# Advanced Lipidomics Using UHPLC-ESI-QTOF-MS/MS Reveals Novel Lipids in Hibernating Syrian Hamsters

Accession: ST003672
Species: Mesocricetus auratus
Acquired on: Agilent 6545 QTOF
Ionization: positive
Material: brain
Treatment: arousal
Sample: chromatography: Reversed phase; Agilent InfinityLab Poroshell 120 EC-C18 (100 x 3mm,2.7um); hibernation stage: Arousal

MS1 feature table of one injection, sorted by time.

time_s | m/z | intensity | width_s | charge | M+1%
704 | 214.253 | 1.7e3 | 410 | - | -
704 | 648.555 | 1.7e3 | 4 | - | -
704 | 862.634 | 1.3e3 | 4 | - | -
704 | 862.554 | 1.1e3 | 15 | - | -
704 | 654.598 | 1.0e3 | 13 | - | -
704 | 711.589 | 9.7e2 | 14 | - | -
704 | 509.496 | 9.3e2 | 10 | - | -
704 | 639.565 | 9.2e2 | 13 | - | -
704 | 230.248 | 8.8e2 | 63 | - | -
704 | 493.420 | 7.6e2 | 38 | - | -
705 | 570.457 | 4.2e3 | 423 | - | -
705 | 860.660 | 4.0e3 | 4 | - | -
705 | 836.693 | 3.3e3 | 4 | - | -
705 | 647.500 | 2.5e3 | 4 | - | -
705 | 419.315 | 2.0e3 | 36 | - | -
705 | 820.588 | 1.9e3 | 4 | 1 | 56
705 | 392.288 | 1.7e3 | 50 | - | -
705 | 538.398 | 1.3e3 | 20 | - | -
705 | 688.520 | 1.2e3 | 419 | - | -
705 | 357.147 | 1.2e3 | 13 | - | -
705 | 508.456 | 1.1e3 | 20 | - | -
705 | 613.513 | 9.8e2 | 26 | - | -
705 | 241.039 | 9.7e2 | 6 | - | -
705 | 165.965 | 8.3e2 | 14 | - | -
705 | 269.035 | 8.1e2 | 7 | - | -
706 | 850.570 | 2.9e3 | 5 | 1 | 48
706 | 213.009 | 2.4e3 | 16 | - | -
706 | 768.590 | 1.4e3 | 6 | - | -
706 | 364.342 | 9.5e2 | 42 | - | -
707 | 369.384 | 3.6e3 | 67 | 1 | 29
707 | 783.599 | 3.5e3 | 4 | - | -
707 | 906.557 | 3.4e3 | 4 | 1 | 56
707 | 569.433 | 3.3e3 | 5 | - | -
707 | 531.476 | 3.2e3 | 4 | - | -
707 | 1097.301 | 2.9e3 | 8 | 1 | 104
707 | 746.605 | 2.8e3 | 8 | 1 | 47
707 | 465.362 | 2.2e3 | 415 | - | -
707 | 689.491 | 2.2e3 | 4 | - | -
707 | 494.566 | 2.0e3 | 23 | - | -
707 | 1056.275 | 1.4e3 | 6 | 1 | 97
707 | 922.551 | 1.3e3 | 7 | - | -
707 | 571.430 | 1.2e3 | 45 | - | -
707 | 421.361 | 1.1e3 | 48 | - | -
707 | 910.548 | 1.1e3 | 14 | - | -
708 | 447.346 | 3.1e3 | 25 | 1 | 32
708 | 651.533 | 1.1e3 | 4 | - | -
709 | 704.559 | 4.1e3 | 4 | - | -
709 | 833.612 | 2.4e3 | 4 | - | -
709 | 105.029 | 2.2e3 | 16 | - | -
709 | 794.604 | 1.6e3 | 10 | - | -
710 | 649.517 | 3.5e3 | 6 | - | -
710 | 844.665 | 2.5e3 | 5 | - | -
710 | 820.615 | 2.1e3 | 5 | - | -
710 | 659.406 | 1.9e3 | 5 | - | -
710 | 653.551 | 1.7e3 | 4 | - | -
710 | 571.540 | 1.6e3 | 4 | - | -
711 | 605.455 | 4.2e3 | 24 | 1 | 35
711 | 771.642 | 3.3e3 | 14 | - | -
711 | 551.508 | 2.6e3 | 8 | - | -
711 | 854.717 | 2.2e3 | 7 | - | -
711 | 872.719 | 2.2e3 | 6 | - | -
711 | 843.667 | 1.5e3 | 6 | - | -
711 | 564.430 | 1.5e3 | 19 | - | -
711 | 977.920 | 1.2e3 | 7 | - | -
711 | 701.571 | 1.1e3 | 5 | - | -
712 | 870.640 | 4.1e3 | 5 | 1 | 51
712 | 443.305 | 4.0e3 | 15 | - | -
712 | 423.336 | 3.9e3 | 14 | - | -
712 | 741.601 | 3.6e3 | 14 | - | -
712 | 711.601 | 3.3e3 | 5 | - | -
712 | 712.603 | 2.5e3 | 5 | - | -
712 | 713.569 | 2.3e3 | 5 | - | -
712 | 742.613 | 2.2e3 | 23 | 1 | 74
712 | 658.510 | 1.9e3 | 409 | - | -
712 | 770.637 | 1.9e3 | 8 | - | -
712 | 714.586 | 1.8e3 | 21 | - | -
712 | 591.496 | 1.6e3 | 4 | - | -
712 | 699.552 | 1.6e3 | 7 | - | -
712 | 700.571 | 1.5e3 | 18 | - | -
712 | 725.604 | 1.4e3 | 37 | - | -
712 | 629.581 | 1.3e3 | 8 | - | -
712 | 1012.664 | 1.1e3 | 5 | - | -
713 | 946.655 | 3.5e3 | 5 | 1 | 50
713 | 796.619 | 2.9e3 | 6 | - | -
713 | 531.407 | 2.8e3 | 23 | - | -
713 | 933.637 | 2.8e3 | 5 | - | -
713 | 907.621 | 2.6e3 | 5 | 1 | 58
713 | 825.688 | 2.5e3 | 7 | - | -
713 | 636.639 | 2.5e3 | 6 | - | -
713 | 739.622 | 2.5e3 | 22 | 1 | 67
713 | 906.619 | 2.2e3 | 5 | - | -
713 | 527.435 | 2.1e3 | 423 | - | -
713 | 920.640 | 1.9e3 | 10 | - | -
713 | 952.643 | 1.5e3 | 6 | - | -
713 | 151.096 | 1.4e3 | 419 | - | -
713 | 695.634 | 1.3e3 | 20 | - | -
713 | 880.600 | 1.2e3 | 4 | - | -
714 | 516.418 | 3.5e3 | 37 | 1 | 34
714 | 585.478 | 1.8e3 | 63 | - | -
714 | 823.512 | 1.6e3 | 19 | 1 | 67
